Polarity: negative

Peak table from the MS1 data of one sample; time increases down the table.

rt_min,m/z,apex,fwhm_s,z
6.87,112.989,1.0e1,10,-
6.87,631.240,6.1e0,5,-
6.88,206.977,2.7e1,12,-
6.88,146.942,2.4e1,22,-
6.88,100.933,2.2e1,5,-
6.90,603.340,2.5e1,3,-
6.90,145.934,1.8e1,12,-
6.91,677.133,1.4e1,3,-
6.93,352.861,1.0e1,6,-
6.93,178.980,1.5e1,5,-
6.94,127.869,5.1e0,5,-
6.96,144.923,1.8e1,4,-
6.96,603.333,1.5e1,5,-
6.96,183.017,1.3e1,4,-
6.96,135.906,1.1e1,6,-
6.97,479.248,1.2e1,4,-
6.98,102.951,3.8e1,53,-
6.98,183.023,1.5e1,4,-
6.99,923.370,9.7e0,4,-
6.99,490.083,6.4e0,6,-
7.00,101.942,1.6e1,6,-
7.00,218.872,1.3e1,4,-
7.02,545.340,7.1e0,3,-
7.03,117.931,2.0e1,4,-
7.04,145.934,1.9e1,3,-
7.05,137.012,5.0e1,108,-
7.05,174.876,1.5e1,7,-
7.05,134.899,8.1e0,3,-
7.07,162.992,1.2e1,3,-
7.08,262.866,1.5e1,6,-
7.09,100.936,2.9e1,5,-
7.09,173.874,1.5e1,14,-
7.09,178.981,1.2e1,4,-
7.09,172.868,7.1e0,3,-
7.09,118.928,7.1e0,4,-
7.09,130.891,5.1e0,4,-
7.10,101.940,1.3e1,8,-
7.10,217.860,9.1e0,3,-
7.11,118.998,9.1e0,4,-
7.12,145.937,2.0e1,7,-
7.13,115.923,4.4e1,48,-
7.13,103.923,2.6e1,22,-
7.13,183.021,1.5e1,10,-
7.13,114.938,1.2e1,10,-
7.15,117.932,1.9e1,8,-
7.15,547.359,8.9e0,7,-
7.15,134.899,7.1e0,3,-
7.16,118.945,6.1e0,7,-
7.18,134.990,2.0e1,9,-
7.18,178.851,5.1e0,4,-
7.19,605.311,7.1e0,6,-
7.20,146.939,2.0e1,7,-
7.20,162.987,1.9e1,10,-
7.20,174.882,1.5e1,9,-
7.20,217.867,8.1e0,7,-
7.21,125.932,1.4e1,4,-
7.23,125.879,8.1e0,14,-
7.24,178.984,1.7e1,6,-
7.25,135.907,8.1e0,6,-
7.25,575.270,6.1e0,3,-
7.26,206.976,2.8e1,7,-
7.26,100.937,2.8e1,8,-
7.30,117.933,2.3e1,6,-
7.30,101.953,5.1e0,3,-
7.31,144.930,2.4e1,10,-
7.31,125.876,7.1e0,4,-
7.32,101.934,1.0e1,4,-
7.32,119.001,6.7e0,3,-
7.32,135.899,6.1e0,4,-
7.33,218.872,1.0e1,3,-
7.35,125.934,1.2e1,7,-
7.37,114.935,8.4e0,3,-
7.37,118.988,8.1e0,5,-
7.38,125.929,1.3e1,3,-
7.40,171.880,6.1e0,8,-
7.41,144.926,2.6e1,7,-
7.42,476.111,1.6e1,10,-
7.42,135.903,9.1e0,3,-
7.42,102.949,3.5e1,9,-
7.42,145.938,1.8e1,6,-
7.42,178.983,1.2e1,5,-
7.42,180.973,7.1e0,5,-
7.43,104.935,8.0e0,3,-
7.43,126.931,5.1e0,4,-
7.44,162.986,1.7e1,13,-
7.44,122.903,5.9e0,6,-
7.44,128.930,5.1e0,6,-
7.45,352.853,1.3e1,3,-
7.46,117.929,2.2e1,4,-
7.47,206.973,3.2e1,4,-
7.48,146.942,2.2e1,17,-
7.48,134.988,1.8e1,10,-
7.48,114.942,1.3e1,5,-
7.49,112.991,8.1e0,8,-
7.50,128.930,5.1e0,6,-
7.53,146.940,2.3e1,7,-
7.53,576.086,1.4e1,4,-
7.53,134.897,1.2e1,5,-
7.53,125.872,8.5e0,5,-
7.55,206.976,2.9e1,4,-
7.55,114.936,1.0e1,6,-
7.56,145.935,2.2e1,7,-
7.58,102.954,2.6e1,4,-
7.58,125.932,1.5e1,6,-
7.58,603.338,1.1e1,6,-
7.59,134.903,7.1e0,4,-
7.59,143.991,6.1e0,4,-
7.59,127.932,6.1e0,7,-
7.59,160.906,5.6e0,4,-
7.59,137.012,4.7e1,17,-
7.59,134.993,1.8e1,10,-
7.59,190.927,1.3e1,4,-
7.60,145.931,1.8e1,10,-
7.60,143.112,1.0e1,3,-
7.62,118.995,1.0e1,4,-
7.62,125.878,7.1e0,4,-
7.62,112.990,6.1e0,4,-
7.64,118.928,1.1e1,5,-
7.64,162.990,1.0e1,4,-
7.64,180.907,6.1e0,4,-
7.67,100.936,3.6e1,40,-
7.68,187.862,1.3e1,4,-
7.68,235.926,1.0e1,3,-
7.70,555.270,8.1e0,4,-
7.71,183.017,1.8e1,3,-
7.71,134.987,9.1e0,3,-
7.73,114.940,1.4e1,9,-
7.74,146.945,2.7e1,6,-
7.74,117.933,2.3e1,4,-
7.74,162.984,1.7e1,6,-
7.75,144.927,3.2e1,10,-
7.75,173.876,1.7e1,18,-
7.75,178.981,1.3e1,4,-
7.75,130.892,5.1e0,4,-
7.78,102.950,3.3e1,25,-
7.78,190.932,1.3e1,9,-
7.80,206.973,2.8e1,6,-
7.80,125.931,1.9e1,8,-
7.80,118.934,1.1e1,9,-
7.80,155.876,6.1e0,6,-
7.80,118.996,9.1e0,4,-
7.82,145.932,2.0e1,6,-
7.82,173.873,1.5e1,10,-
7.82,171.934,8.1e0,4,-
7.82,122.898,5.1e0,11,-
7.82,119.916,5.1e0,4,-
7.83,127.938,5.1e0,5,-
7.85,123.902,6.3e0,7,-
7.86,564.122,7.1e0,5,-
7.87,110.953,7.1e0,6,-
7.88,144.923,2.1e1,5,-
7.88,183.025,1.0e1,4,-
7.90,125.935,1.7e1,9,-
7.91,135.905,1.0e1,16,-
7.91,129.937,6.9e0,7,-
7.92,103.922,1.7e1,6,-
7.92,218.869,1.5e1,6,-
7.92,272.793,1.4e1,4,-
7.92,118.994,1.1e1,11,-
7.92,137.907,6.1e0,4,-
7.95,125.879,8.1e0,4,-
7.97,125.931,1.9e1,4,-
7.97,114.936,1.6e1,4,-
7.97,103.926,1.5e1,6,-
7.97,217.866,1.1e1,4,-
7.97,225.899,7.1e0,6,-
7.98,125.875,1.3e1,7,-
7.98,469.774,9.1e0,3,-
8.00,103.922,2.0e1,4,-
8.00,174.883,9.1e0,6,-
8.01,563.111,6.0e1,7,-
8.02,562.104,6.4e1,7,-
8.02,178.984,1.7e1,7,-
8.02,518.115,1.1e1,4,-
8.02,101.938,1.6e1,10,-
8.02,533.161,1.1e1,5,-
8.04,183.018,1.8e1,4,-
8.04,262.867,1.2e1,5,-
8.05,100.933,2.9e1,6,-
8.05,146.941,2.4e1,14,-
8.06,473.109,9.1e0,3,-
8.07,173.879,1.7e1,6,-
8.08,137.012,4.9e1,66,-
8.09,533.149,1.0e1,4,-
8.10,174.883,2.1e1,3,-
8.10,517.128,1.6e1,5,-
8.10,101.934,1.3e1,4,-
8.10,187.985,8.1e0,6,-
8.11,187.859,6.1e0,5,-
8.12,103.923,1.8e1,4,-
8.13,134.992,1.5e1,16,-
8.13,125.877,9.1e0,5,-
8.13,102.950,3.5e1,6,-
8.13,101.939,1.5e1,4,-
8.15,100.937,3.6e1,7,-
8.19,190.937,1.5e1,4,-
8.20,117.932,2.8e1,9,-
8.20,134.899,1.1e1,7,-
8.20,190.932,1.1e1,4,-
8.21,534.113,1.1e1,2,-
